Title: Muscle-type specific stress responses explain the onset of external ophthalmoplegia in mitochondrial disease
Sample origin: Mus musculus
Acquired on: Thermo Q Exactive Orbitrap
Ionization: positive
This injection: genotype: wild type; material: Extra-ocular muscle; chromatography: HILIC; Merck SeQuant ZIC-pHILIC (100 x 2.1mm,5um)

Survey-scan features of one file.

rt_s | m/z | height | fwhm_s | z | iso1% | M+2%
631 | 143.048 | 1.8e7 | 13 | - | - | -
631 | 167.048 | 1.2e7 | 20 | 1 | 7 | 5
631 | 83.060 | 3.4e6 | 56 | - | - | -
631 | 132.066 | 3.2e6 | 7 | - | - | -
632 | 126.022 | 4.8e8 | 21 | 1 | 2 | 5
632 | 376.051 | 3.3e7 | 17 | 1 | 7 | 14
632 | 258.096 | 4.9e6 | 13 | - | - | -
632 | 127.021 | 4.4e6 | 21 | - | - | -
632 | 628.076 | 3.5e6 | 17 | 1 | 18 | -
632 | 627.082 | 2.4e6 | 16 | - | - | -
633 | 253.032 | 9.4e6 | 17 | - | - | -
633 | 393.077 | 6.5e6 | 17 | - | - | -
633 | 503.061 | 4.3e6 | 17 | - | - | -
634 | 133.074 | 2.0e7 | 5 | - | - | -
634 | 261.144 | 9.7e6 | 9 | 1 | 12 | -
634 | 132.066 | 4.7e6 | 12 | - | - | -
634 | 252.040 | 4.4e6 | 17 | - | - | -
634 | 332.562 | 2.5e6 | 8 | 2 | 34 | -
636 | 74.096 | 6.1e6 | 13 | - | - | -
636 | 59.061 | 3.8e6 | 5 | - | - | -
636 | 126.026 | 3.3e6 | 19 | - | - | -
636 | 389.179 | 3.2e6 | 8 | - | - | -
638 | 132.077 | 3.0e9 | 6 | - | - | -
638 | 128.018 | 2.1e7 | 8 | - | - | -
639 | 465.099 | 2.3e6 | 8 | - | - | -
640 | 132.069 | 1.1e7 | 19 | - | - | -
640 | 507.120 | 9.9e6 | 9 | 1 | 15 | 13
640 | 632.135 | 3.9e6 | 6 | - | - | -
641 | 132.071 | 2.8e7 | 10 | - | - | -
641 | 132.068 | 8.6e6 | 8 | - | - | -
641 | 132.086 | 6.5e6 | 28 | - | - | -
641 | 215.070 | 6.1e6 | 9 | - | - | -
641 | 257.091 | 4.7e6 | 7 | - | - | -
641 | 132.059 | 4.3e6 | 15 | - | - | -
642 | 90.055 | 5.5e7 | 9 | - | - | -
642 | 513.175 | 5.9e6 | 9 | - | - | -
642 | 638.190 | 2.6e6 | 6 | - | - | -
643 | 132.081 | 3.0e7 | 21 | - | - | -
643 | 308.091 | 2.5e7 | 15 | 1 | 11 | 4
643 | 644.244 | 2.5e6 | 10 | - | - | -
646 | 439.160 | 2.8e6 | 13 | - | - | -
647 | 132.072 | 3.8e7 | 27 | - | - | -
647 | 132.117 | 9.7e6 | 13 | - | - | -
647 | 132.062 | 6.7e6 | 13 | - | - | -
647 | 132.034 | 6.5e6 | 7 | - | - | -
647 | 132.093 | 5.1e6 | 34 | - | - | -
647 | 650.298 | 3.6e6 | 9 | - | - | -
647 | 87.079 | 3.0e6 | 27 | - | - | -
647 | 57.045 | 2.4e6 | 8 | - | - | -
648 | 263.146 | 1.9e8 | 13 | 1 | 10 | 1
648 | 525.285 | 1.5e7 | 8 | 1 | 21 | -
648 | 519.230 | 1.2e7 | 10 | 1 | 25 | -
648 | 264.143 | 3.6e6 | 13 | - | - | -
649 | 132.077 | 4.9e9 | 28 | 1 | 4 | -
649 | 130.050 | 2.9e7 | 6 | - | - | -
649 | 72.055 | 3.8e6 | 27 | - | - | -
649 | 91.058 | 2.5e6 | 17 | - | - | -
650 | 133.074 | 5.2e7 | 19 | - | - | -
650 | 249.155 | 4.6e6 | 20 | - | - | -
650 | 394.215 | 3.0e6 | 8 | - | - | -
652 | 114.066 | 6.4e6 | 49 | - | - | -
652 | 132.090 | 4.0e6 | 30 | - | - | -
652 | 132.096 | 2.9e6 | 15 | - | - | -
654 | 132.072 | 4.0e7 | 19 | - | - | -
654 | 230.096 | 4.4e6 | 19 | - | - | -
655 | 147.076 | 9.8e7 | 13 | 1 | 6 | -
655 | 110.027 | 3.5e6 | 10 | - | - | -
656 | 130.050 | 5.8e7 | 9 | 1 | 6 | 5
656 | 133.074 | 4.1e7 | 7 | 1 | 6 | -
657 | 90.055 | 3.6e7 | 17 | - | - | -
657 | 132.238 | 2.4e6 | 15 | - | - | -
658 | 148.060 | 7.5e7 | 6 | 1 | 5 | -
658 | 132.084 | 1.1e7 | 5 | - | - | -
658 | 84.044 | 4.3e6 | 15 | - | - | -
658 | 132.038 | 4.0e6 | 13 | - | - | -
660 | 118.086 | 1.9e7 | 10 | - | - | -
665 | 146.092 | 9.4e6 | 6 | - | - | -
665 | 224.128 | 3.4e6 | 201 | - | - | -
667 | 184.073 | 5.8e7 | 21 | 1 | 5 | 1
667 | 176.055 | 7.8e6 | 12 | - | - | -
668 | 118.086 | 2.1e7 | 36 | 1 | 7 | -
668 | 132.072 | 1.5e7 | 8 | - | - | -
669 | 146.092 | 1.2e7 | 5 | 1 | 6 | -
671 | 227.114 | 5.5e7 | 10 | 1 | 10 | -
671 | 104.071 | 3.2e7 | 5 | - | - | -
671 | 216.063 | 1.1e7 | 12 | 1 | 6 | -
671 | 162.076 | 3.2e6 | 12 | - | - | -
672 | 210.087 | 3.7e6 | 10 | 1 | 12 | -
672 | 271.103 | 2.5e6 | 12 | 1 | 13 | -
674 | 133.074 | 1.4e7 | 8 | - | - | -
674 | 87.044 | 9.8e6 | 3 | 1 | 6 | -
674 | 74.096 | 7.3e6 | 5 | - | - | -
674 | 60.081 | 4.4e6 | 16 | - | - | -
674 | 156.077 | 2.5e6 | 15 | - | - | -
675 | 59.061 | 3.0e6 | 30 | - | - | -
676 | 104.071 | 6.8e7 | 6 | 1 | 4 | -
676 | 134.045 | 1.8e7 | 12 | 1 | 5 | -
676 | 560.079 | 9.4e6 | 12 | 1 | 18 | 4
676 | 86.060 | 9.2e6 | 7 | 1 | 5 | -
677 | 87.044 | 9.8e6 | 8 | 1 | 6 | -
